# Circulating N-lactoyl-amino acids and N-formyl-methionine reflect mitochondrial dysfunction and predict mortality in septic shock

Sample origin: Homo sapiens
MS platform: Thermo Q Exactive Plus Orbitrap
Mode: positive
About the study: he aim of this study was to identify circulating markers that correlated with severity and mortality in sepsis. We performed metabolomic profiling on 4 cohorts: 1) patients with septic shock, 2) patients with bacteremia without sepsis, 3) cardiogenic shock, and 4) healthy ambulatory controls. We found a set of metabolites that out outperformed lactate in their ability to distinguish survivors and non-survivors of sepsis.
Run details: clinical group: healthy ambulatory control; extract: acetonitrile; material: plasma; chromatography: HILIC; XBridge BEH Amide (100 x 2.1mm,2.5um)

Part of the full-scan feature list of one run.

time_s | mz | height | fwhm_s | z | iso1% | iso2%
184 | 245.186 | 7.5e4 | 22 | - | - | -
184 | 145.076 | 7.4e4 | 15 | - | - | -
184 | 200.997 | 6.1e4 | 25 | - | - | -
184 | 261.095 | 4.6e4 | 9 | - | - | -
184 | 309.007 | 4.4e4 | 16 | - | - | -
184 | 229.118 | 4.4e4 | 12 | - | - | -
184 | 171.063 | 4.3e4 | 6 | - | - | -
184 | 281.988 | 4.2e4 | 7 | - | - | -
184 | 605.237 | 4.0e4 | 17 | - | - | -
185 | 269.126 | 3.4e5 | 6 | - | - | -
185 | 104.992 | 2.4e5 | 12 | - | - | -
185 | 276.196 | 1.2e5 | 9 | - | - | -
185 | 532.277 | 1.2e5 | 6 | - | - | -
185 | 140.959 | 1.1e5 | 19 | - | - | -
185 | 146.060 | 9.9e4 | 6 | - | - | -
185 | 317.056 | 7.4e4 | 29 | - | - | -
185 | 197.001 | 5.9e4 | 24 | - | - | -
185 | 367.259 | 5.8e4 | 5 | - | - | -
185 | 130.050 | 5.3e4 | 14 | - | - | -
185 | 301.113 | 5.3e4 | 6 | - | - | -
185 | 240.003 | 5.3e4 | 19 | - | - | -
185 | 146.980 | 4.5e4 | 22 | - | - | -
185 | 110.071 | 4.1e4 | 53 | - | - | -
186 | 305.197 | 6.7e5 | 10 | 1 | 18 | -
186 | 496.316 | 4.5e5 | 5 | 1 | 33 | -
186 | 201.127 | 3.3e5 | 8 | 1 | 17 | -
186 | 107.049 | 3.1e5 | 8 | - | - | -
186 | 200.054 | 2.0e5 | 6 | - | - | -
186 | 174.103 | 1.7e5 | 8 | - | - | -
186 | 308.183 | 1.2e5 | 9 | - | - | -
186 | 160.025 | 1.2e5 | 6 | - | - | -
186 | 137.039 | 9.2e4 | 6 | - | - | -
186 | 264.159 | 7.7e4 | 10 | - | - | -
186 | 526.265 | 7.1e4 | 40 | - | - | -
186 | 120.056 | 5.2e4 | 9 | - | - | -
187 | 295.066 | 9.4e5 | 5 | 1 | 8 | -
187 | 361.121 | 3.5e5 | 7 | 1 | 21 | -
187 | 181.010 | 3.1e5 | 6 | - | - | -
187 | 386.218 | 2.7e5 | 7 | 1 | 20 | -
187 | 133.065 | 9.5e4 | 7 | - | - | -
187 | 101.071 | 7.7e4 | 66 | - | - | -
187 | 155.070 | 4.4e4 | 25 | - | - | -
188 | 421.147 | 2.2e5 | 8 | - | - | -
188 | 182.104 | 2.1e5 | 6 | - | - | -
188 | 344.210 | 1.1e5 | 6 | - | - | -
188 | 226.068 | 7.9e4 | 4 | - | - | -
188 | 111.092 | 6.8e4 | 52 | - | - | -
190 | 257.113 | 6.3e5 | 9 | - | - | -
190 | 114.091 | 4.4e5 | 12 | - | - | -
190 | 325.017 | 4.1e5 | 6 | - | - | -
190 | 273.084 | 4.0e5 | 5 | - | - | -
190 | 363.239 | 3.9e5 | 5 | - | - | -
190 | 267.059 | 3.6e5 | 6 | - | - | -
190 | 82.945 | 2.3e5 | 7 | - | - | -
190 | 96.922 | 2.1e5 | 9 | - | - | -
190 | 195.099 | 1.7e5 | 5 | - | - | -
190 | 118.065 | 1.6e5 | 13 | - | - | -
190 | 278.175 | 1.6e5 | 7 | - | - | -
190 | 396.163 | 1.5e5 | 6 | - | - | -
190 | 146.060 | 1.4e5 | 6 | - | - | -
190 | 382.976 | 1.2e5 | 5 | - | - | -
190 | 327.015 | 1.2e5 | 5 | - | - | -
190 | 315.202 | 1.2e5 | 5 | - | - | -
190 | 223.097 | 1.1e5 | 22 | - | - | -
190 | 289.040 | 9.4e4 | 8 | - | - | -
190 | 98.919 | 9.1e4 | 5 | - | - | -
190 | 186.076 | 9.1e4 | 6 | - | - | -
190 | 248.142 | 8.7e4 | 11 | - | - | -
190 | 384.973 | 8.6e4 | 5 | - | - | -
190 | 481.067 | 5.4e4 | 5 | - | - | -
190 | 181.061 | 4.7e4 | 10 | - | - | -
191 | 245.077 | 1.1e6 | 7 | 1 | 10 | -
191 | 370.208 | 9.1e5 | 13 | 1 | 12 | -
191 | 80.948 | 5.7e5 | 11 | - | - | -
191 | 360.203 | 4.6e5 | 6 | - | - | -
191 | 274.201 | 4.0e5 | 11 | - | - | -
191 | 251.102 | 2.5e5 | 6 | - | - | -
191 | 158.118 | 2.3e5 | 6 | - | - | -
191 | 596.191 | 1.5e5 | 28 | - | - | -
191 | 512.285 | 1.1e5 | 12 | - | - | -
191 | 85.028 | 1.0e5 | 10 | - | - | -
191 | 490.207 | 7.8e4 | 17 | - | - | -
191 | 73.076 | 5.6e4 | 33 | - | - | -
191 | 213.091 | 5.5e4 | 11 | - | - | -
192 | 370.172 | 6.7e5 | 8 | - | - | -
192 | 114.058 | 5.8e5 | 13 | - | - | -
192 | 512.224 | 1.5e5 | 11 | - | - | -
192 | 450.201 | 1.1e5 | 6 | - | - | -
192 | 133.049 | 9.4e4 | 5 | - | - | -
193 | 114.106 | 1.0e6 | 14 | - | - | -
193 | 114.080 | 6.1e5 | 9 | - | - | -
193 | 152.022 | 4.5e5 | 8 | - | - | -
193 | 92.037 | 9.0e4 | 29 | - | - | -
194 | 172.119 | 1.0e6 | 9 | - | - | -
194 | 333.246 | 4.9e5 | 12 | - | - | -
194 | 371.167 | 2.5e5 | 7 | - | - | -
194 | 99.043 | 2.1e5 | 13 | - | - | -
195 | 112.050 | 2.3e5 | 13 | - | - | -
195 | 302.196 | 2.1e5 | 12 | - | - | -
195 | 71.048 | 9.7e4 | 12 | - | - | -
195 | 102.055 | 9.5e4 | 13 | - | - | -
197 | 418.222 | 5.4e5 | 6 | 1 | 23 | -
197 | 339.141 | 3.5e5 | 11 | - | - | -
197 | 248.164 | 1.8e5 | 5 | - | - | -
197 | 213.134 | 1.5e5 | 8 | - | - | -
197 | 155.093 | 1.3e5 | 12 | - | - | -
197 | 258.108 | 1.2e5 | 9 | - | - | -
198 | 86.071 | 3.2e5 | 11 | - | - | -
199 | 114.083 | 6.7e5 | 7 | - | - | -
199 | 114.733 | 3.8e5 | 11 | - | - | -
199 | 113.405 | 3.6e5 | 11 | - | - | -
199 | 102.066 | 7.4e4 | 8 | - | - | -
200 | 201.127 | 9.3e5 | 6 | 1 | 13 | -
200 | 114.052 | 7.3e5 | 12 | - | - | -
200 | 284.186 | 3.6e5 | 12 | 1 | 17 | -
200 | 356.192 | 3.2e5 | 6 | 1 | 27 | -
200 | 226.082 | 2.0e5 | 13 | - | - | -
200 | 105.034 | 1.0e5 | 12 | - | - | -
200 | 79.449 | 9.0e4 | 5 | - | - | -
200 | 810.600 | 8.8e4 | 5 | - | - | -
201 | 124.087 | 3.3e5 | 95 | - | - | -
201 | 330.227 | 3.0e5 | 13 | 1 | 23 | -
201 | 220.133 | 9.9e4 | 8 | - | - | -
201 | 79.006 | 9.2e4 | 5 | - | - | -
204 | 272.186 | 7.1e5 | 10 | 1 | 17 | -
204 | 312.130 | 4.6e5 | 10 | 1 | 10 | -
204 | 79.228 | 1.5e5 | 7 | - | - | -
204 | 180.088 | 1.4e5 | 10 | - | - | -
204 | 133.050 | 1.2e5 | 9 | - | - | -
204 | 426.321 | 1.1e5 | 23 | - | - | -
204 | 156.077 | 9.8e4 | 7 | - | - | -
204 | 130.159 | 7.3e4 | 71 | - | - | -
204 | 313.983 | 7.1e4 | 16 | - | - | -
204 | 78.784 | 6.2e4 | 6 | - | - | -
204 | 79.672 | 6.1e4 | 5 | - | - | -
206 | 223.096 | 5.7e5 | 10 | 1 | 14 | -
206 | 160.133 | 5.0e5 | 17 | - | - | -
206 | 181.086 | 3.8e5 | 10 | 1 | 13 | -
206 | 229.082 | 2.0e5 | 7 | - | - | -
206 | 111.055 | 1.5e5 | 57 | - | - | -
206 | 142.086 | 1.2e5 | 10 | - | - | -
206 | 130.065 | 1.1e5 | 6 | - | - | -
206 | 211.071 | 1.0e5 | 9 | - | - | -
206 | 157.061 | 8.6e4 | 7 | - | - | -
206 | 243.128 | 8.4e4 | 9 | - | - | -
206 | 248.128 | 7.1e4 | 9 | - | - | -
206 | 980.079 | 4.2e4 | 20 | - | - | -
207 | 100.112 | 8.9e5 | 5 | 1 | 5 | -
207 | 114.128 | 2.3e5 | 11 | - | - | -
207 | 139.050 | 2.1e5 | 10 | - | - | -
207 | 159.051 | 1.8e5 | 9 | - | - | -
207 | 254.118 | 1.7e5 | 10 | 1 | 21 | -
207 | 181.061 | 1.4e5 | 11 | - | - | -
207 | 120.011 | 1.3e5 | 26 | - | - | -
207 | 318.227 | 8.3e4 | 11 | - | - | -
207 | 97.028 | 7.9e4 | 11 | - | - | -
207 | 585.271 | 7.0e4 | 10 | - | - | -
207 | 240.123 | 6.2e4 | 9 | - | - | -
207 | 83.085 | 4.9e4 | 9 | - | - | -
207 | 195.121 | 4.8e4 | 7 | - | - | -
207 | 239.091 | 4.7e4 | 7 | - | - | -
209 | 125.164 | 3.9e5 | 5 | - | - | -
209 | 179.147 | 1.4e5 | 4 | - | - | -
209 | 122.024 | 6.6e4 | 9 | - | - | -
209 | 87.092 | 5.8e4 | 10 | - | - | -
209 | 224.128 | 5.4e4 | 12 | - | - | -
210 | 259.092 | 9.3e4 | 7 | - | - | -
210 | 165.076 | 7.8e4 | 23 | - | - | -
211 | 213.091 | 6.7e4 | 11 | - | - | -
211 | 163.060 | 4.3e4 | 7 | - | - | -
212 | 258.170 | 1.2e6 | 9 | 1 | 13 | -
212 | 262.180 | 5.4e5 | 6 | 1 | 19 | -
212 | 126.066 | 3.8e5 | 6 | - | - | -
212 | 199.083 | 2.8e5 | 18 | - | - | -
212 | 102.128 | 1.2e5 | 7 | - | - | -
212 | 171.088 | 8.3e4 | 10 | - | - | -
212 | 110.071 | 6.9e4 | 56 | - | - | -
212 | 121.065 | 5.3e4 | 6 | - | - | -
212 | 583.324 | 5.2e4 | 7 | - | - | -
214 | 150.113 | 6.8e5 | 6 | - | - | -
214 | 163.042 | 6.6e5 | 9 | 1 | 8 | 3
214 | 550.138 | 3.7e5 | 7 | 1 | 35 | -
214 | 603.293 | 2.6e5 | 5 | 1 | 29 | -
214 | 374.106 | 2.5e5 | 6 | - | - | -
214 | 298.115 | 2.1e5 | 9 | - | - | -
214 | 154.072 | 1.8e5 | 10 | - | - | -
214 | 621.304 | 1.8e5 | 5 | - | - | -
214 | 159.117 | 1.5e5 | 20 | - | - | -
214 | 133.032 | 1.3e5 | 9 | - | - | -
214 | 180.048 | 1.0e5 | 6 | - | - | -
214 | 285.027 | 9.3e4 | 10 | - | - | -
214 | 205.122 | 8.8e4 | 15 | - | - | -
214 | 207.049 | 8.2e4 | 9 | - | - | -
214 | 638.329 | 6.5e4 | 4 | - | - | -
214 | 567.164 | 5.8e4 | 5 | - | - | -
214 | 244.093 | 5.4e4 | 7 | - | - | -
214 | 361.273 | 5.0e4 | 9 | - | - | -
214 | 377.145 | 4.3e4 | 7 | - | - | -
214 | 200.128 | 4.0e4 | 22 | - | - | -
215 | 158.118 | 2.2e5 | 9 | - | - | -
215 | 133.043 | 1.3e5 | 6 | - | - | -
215 | 112.112 | 6.8e4 | 14 | - | - | -
216 | 112.051 | 4.1e5 | 9 | - | - | -
216 | 328.143 | 3.1e5 | 6 | - | - | -
216 | 167.085 | 2.5e5 | 17 | 1 | 14 | -
216 | 182.067 | 8.7e4 | 9 | - | - | -
216 | 355.080 | 8.4e4 | 6 | - | - | -
216 | 333.098 | 6.5e4 | 9 | - | - | -
216 | 240.159 | 6.1e4 | 18 | - | - | -
216 | 197.129 | 6.1e4 | 12 | - | - | -
216 | 192.105 | 5.9e4 | 6 | - | - | -
216 | 417.555 | 5.5e4 | 15 | - | - | -
216 | 227.175 | 5.1e4 | 10 | - | - | -
217 | 363.144 | 3.6e5 | 6 | 1 | 20 | -
217 | 381.154 | 1.5e5 | 5 | - | - | -
217 | 341.045 | 1.1e5 | 25 | - | - | -
217 | 79.672 | 9.6e4 | 15 | - | - | -
217 | 192.069 | 9.1e4 | 16 | - | - | -
217 | 129.055 | 8.4e4 | 15 | - | - | -
217 | 713.094 | 5.5e4 | 15 | - | - | -
217 | 715.091 | 5.4e4 | 7 | - | - | -
217 | 167.091 | 4.6e4 | 7 | - | - | -
217 | 228.232 | 4.6e4 | 40 | - | - | -
217 | 313.545 | 4.5e4 | 18 | - | - | -
219 | 245.150 | 9.6e5 | 5 | 1 | 11 | -
219 | 91.054 | 3.5e5 | 11 | - | - | -
219 | 509.335 | 3.0e5 | 5 | - | - | -
219 | 88.063 | 7.6e4 | 26 | - | - | -
219 | 286.076 | 6.9e4 | 16 | - | - | -
219 | 301.139 | 6.3e4 | 6 | - | - | -
219 | 141.999 | 5.5e4 | 6 | - | - | -
219 | 458.348 | 4.5e4 | 5 | - | - | -
219 | 343.041 | 4.1e4 | 20 | - | - | -
219 | 473.553 | 3.9e4 | 12 | - | - | -
220 | 179.041 | 9.6e5 | 21 | - | - | -
220 | 464.192 | 5.4e5 | 5 | 1 | 26 | -
220 | 395.047 | 5.3e5 | 21 | - | - | -
220 | 118.123 | 5.2e5 | 30 | - | - | -
220 | 226.107 | 5.0e5 | 7 | 1 | 13 | -
220 | 332.243 | 4.2e5 | 9 | 1 | 17 | -
220 | 262.180 | 3.7e5 | 6 | - | - | -
220 | 344.041 | 2.7e5 | 20 | - | - | -
220 | 219.076 | 1.9e5 | 6 | - | - | -
220 | 432.311 | 1.8e5 | 4 | - | - | -
220 | 230.046 | 1.3e5 | 21 | - | - | -
220 | 547.305 | 1.1e5 | 5 | - | - | -
220 | 478.197 | 1.0e5 | 10 | - | - | -
220 | 147.065 | 1.0e5 | 13 | - | - | -
220 | 369.129 | 9.0e4 | 5 | - | - | -
220 | 283.008 | 8.7e4 | 7 | - | - | -
220 | 97.065 | 8.3e4 | 10 | - | - | -
220 | 871.077 | 7.8e4 | 15 | - | - | -
220 | 285.006 | 7.6e4 | 7 | - | - | -
220 | 157.072 | 6.6e4 | 13 | - | - | -
220 | 591.200 | 6.6e4 | 6 | - | - | -
220 | 312.547 | 6.3e4 | 15 | - | - | -
220 | 420.550 | 5.2e4 | 22 | - | - | -
220 | 611.053 | 4.8e4 | 15 | - | - | -
220 | 83.049 | 4.7e4 | 18 | - | - | -
220 | 95.086 | 4.6e4 | 27 | - | - | -
220 | 299.258 | 4.3e4 | 11 | - | - | -
220 | 129.102 | 4.1e4 | 33 | - | - | -
220 | 711.097 | 4.0e4 | 13 | - | - | -
221 | 342.044 | 1.2e6 | 21 | - | - | -
221 | 393.050 | 1.1e6 | 17 | - | - | -
221 | 391.053 | 1.1e6 | 17 | - | - | -
221 | 177.044 | 9.7e5 | 22 | - | - | -
221 | 100.051 | 7.9e5 | 7 | 1 | 3 | -
221 | 389.056 | 5.2e5 | 21 | - | - | -
221 | 319.165 | 4.0e5 | 8 | 1 | 19 | -
221 | 181.038 | 3.1e5 | 20 | - | - | -
221 | 225.123 | 2.5e5 | 6 | - | - | -
221 | 339.048 | 2.1e5 | 16 | - | - | -
221 | 181.072 | 2.1e5 | 10 | - | - | -
221 | 232.043 | 1.7e5 | 23 | - | - | -
221 | 414.300 | 1.6e5 | 7 | 1 | 28 | -
221 | 445.054 | 1.5e5 | 16 | - | - | -
221 | 452.045 | 1.5e5 | 16 | - | - | -
221 | 158.154 | 1.3e5 | 5 | - | - | -
221 | 317.175 | 1.3e5 | 9 | - | - | -
221 | 656.069 | 1.2e5 | 17 | - | - | -
221 | 872.076 | 1.2e5 | 22 | - | - | -
221 | 78.784 | 1.1e5 | 15 | - | - | -
221 | 337.051 | 1.0e5 | 16 | - | - | -
221 | 244.131 | 9.7e4 | 7 | - | - | -
221 | 723.052 | 8.5e4 | 21 | - | - | -
221 | 111.044 | 8.0e4 | 16 | - | - | -
221 | 150.055 | 6.5e4 | 8 | - | - | -
221 | 392.051 | 6.2e4 | 9 | - | - | -
221 | 713.116 | 5.9e4 | 15 | - | - | -
221 | 549.064 | 5.3e4 | 10 | - | - | -
221 | 71.037 | 5.3e4 | 20 | - | - | -
221 | 194.070 | 4.9e4 | 22 | - | - | -
221 | 715.128 | 4.0e4 | 18 | - | - | -
222 | 345.127 | 1.0e6 | 5 | 1 | 21 | -
222 | 497.059 | 8.4e5 | 16 | - | - | -
222 | 285.047 | 8.1e5 | 21 | - | - | -
222 | 136.076 | 8.0e5 | 5 | - | - | -
222 | 74.096 | 7.4e5 | 8 | - | - | -
222 | 283.050 | 5.5e5 | 17 | - | - | -
222 | 552.060 | 5.3e5 | 16 | - | - | -
222 | 554.057 | 4.2e5 | 16 | 1 | 53 | 45
222 | 148.043 | 3.9e5 | 6 | - | - | -
222 | 551.061 | 3.1e5 | 21 | - | - | -
222 | 83.060 | 3.0e5 | 22 | - | - | -
222 | 171.076 | 2.5e5 | 6 | - | - | -
222 | 101.071 | 2.4e5 | 8 | - | - | -
222 | 582.175 | 2.0e5 | 5 | - | - | -
222 | 323.172 | 2.0e5 | 5 | - | - | -
222 | 92.057 | 1.7e5 | 5 | - | - | -
222 | 219.113 | 1.6e5 | 7 | - | - | -
222 | 874.074 | 1.5e5 | 16 | 1 | 81 | 78
222 | 447.051 | 1.3e5 | 17 | - | - | -
222 | 565.149 | 1.1e5 | 5 | - | - | -
222 | 523.138 | 1.1e5 | 4 | - | - | -
222 | 468.223 | 8.5e4 | 7 | - | - | -
222 | 90.055 | 8.2e4 | 16 | - | - | -
222 | 311.548 | 7.7e4 | 18 | - | - | -
222 | 183.081 | 7.4e4 | 7 | - | - | -
222 | 310.176 | 7.2e4 | 8 | - | - | -
222 | 95.024 | 6.5e4 | 16 | - | - | -
222 | 352.212 | 5.9e4 | 8 | - | - | -
222 | 310.549 | 5.6e4 | 20 | - | - | -
222 | 310.130 | 5.5e4 | 16 | - | - | -
222 | 221.041 | 5.5e4 | 13 | - | - | -
222 | 364.552 | 4.6e4 | 16 | - | - | -
222 | 552.559 | 4.6e4 | 13 | - | - | -
222 | 363.553 | 4.4e4 | 12 | - | - | -
223 | 499.056 | 1.1e6 | 15 | - | - | -
223 | 501.053 | 8.9e5 | 15 | - | - | -
223 | 442.059 | 6.6e5 | 16 | - | - | -
223 | 266.175 | 6.3e5 | 10 | 1 | 16 | -
223 | 707.076 | 6.2e5 | 17 | - | - | -
223 | 450.048 | 5.3e5 | 17 | - | - | -
223 | 287.044 | 5.3e5 | 21 | - | - | -
223 | 553.058 | 4.7e5 | 16 | - | - | -
223 | 256.154 | 4.6e5 | 6 | 1 | 20 | -
223 | 302.123 | 4.6e5 | 6 | - | - | -
223 | 503.051 | 4.1e5 | 15 | - | - | -
223 | 266.116 | 3.7e5 | 6 | - | - | -
223 | 721.055 | 3.7e5 | 21 | - | - | -
223 | 248.165 | 3.4e5 | 5 | - | - | -
223 | 495.062 | 3.3e5 | 15 | - | - | -
223 | 79.228 | 2.9e5 | 17 | - | - | -
223 | 79.006 | 2.5e5 | 17 | - | - | -
223 | 454.207 | 2.3e5 | 6 | 1 | 24 | -
223 | 605.061 | 2.3e5 | 15 | 1 | 37 | 90
223 | 550.063 | 2.2e5 | 17 | - | - | -
223 | 79.450 | 2.2e5 | 21 | - | - | -
223 | 289.041 | 2.1e5 | 17 | - | - | -
223 | 658.066 | 1.9e5 | 16 | - | - | -
223 | 660.063 | 1.9e5 | 16 | - | - | -
223 | 662.061 | 1.7e5 | 13 | - | - | -
223 | 397.044 | 1.7e5 | 21 | - | - | -
223 | 456.332 | 1.6e5 | 5 | - | - | -
223 | 505.047 | 1.4e5 | 13 | - | - | -
223 | 609.055 | 1.4e5 | 15 | - | - | -
223 | 634.143 | 1.3e5 | 5 | - | - | -
223 | 276.160 | 1.2e5 | 6 | - | - | -
223 | 603.064 | 1.2e5 | 15 | 1 | 45 | -
223 | 79.672 | 1.1e5 | 6 | - | - | -
223 | 205.065 | 1.1e5 | 6 | - | - | -
223 | 272.186 | 1.1e5 | 10 | - | - | -
223 | 158.081 | 1.1e5 | 15 | - | - | -
223 | 98.060 | 1.1e5 | 18 | - | - | -
223 | 419.552 | 9.0e4 | 16 | - | - | -
223 | 664.057 | 8.6e4 | 16 | - | - | -
223 | 418.553 | 8.1e4 | 21 | - | - | -
223 | 234.040 | 8.0e4 | 23 | - | - | -
223 | 449.047 | 7.6e4 | 15 | - | - | -
223 | 167.107 | 6.4e4 | 6 | - | - | -
223 | 394.047 | 6.1e4 | 16 | - | - | -
223 | 500.053 | 6.1e4 | 13 | - | - | -
223 | 153.066 | 5.7e4 | 12 | - | - | -
223 | 93.065 | 5.3e4 | 20 | - | - | -
223 | 819.072 | 5.3e4 | 15 | - | - | -
223 | 367.548 | 5.0e4 | 9 | - | - | -
223 | 821.070 | 4.9e4 | 21 | - | - | -
223 | 145.061 | 4.9e4 | 13 | - | - | -
223 | 213.128 | 4.7e4 | 8 | - | - | -
223 | 79.894 | 4.5e4 | 16 | - | - | -
223 | 253.216 | 4.4e4 | 15 | - | - | -
223 | 154.061 | 4.4e4 | 25 | - | - | -
223 | 155.081 | 4.1e4 | 20 | - | - | -
223 | 558.050 | 4.0e4 | 20 | - | - | -
225 | 144.066 | 5.9e5 | 12 | 1 | 10 | -
225 | 127.050 | 4.9e5 | 11 | 1 | 8 | -
225 | 114.055 | 2.8e5 | 16 | - | - | -
225 | 76.039 | 2.4e5 | 13 | - | - | -
225 | 374.106 | 2.3e5 | 8 | - | - | -
225 | 190.107 | 2.0e5 | 6 | - | - | -
225 | 159.076 | 2.0e5 | 12 | - | - | -
225 | 217.107 | 1.8e5 | 6 | - | - | -
225 | 239.091 | 1.8e5 | 6 | - | - | -
225 | 203.049 | 1.7e5 | 4 | - | - | -
225 | 172.097 | 1.7e5 | 8 | - | - | -
225 | 102.055 | 1.5e5 | 15 | - | - | -
225 | 124.039 | 1.5e5 | 21 | - | - | -
225 | 328.196 | 1.5e5 | 4 | - | - | -
225 | 500.285 | 1.4e5 | 4 | - | - | -
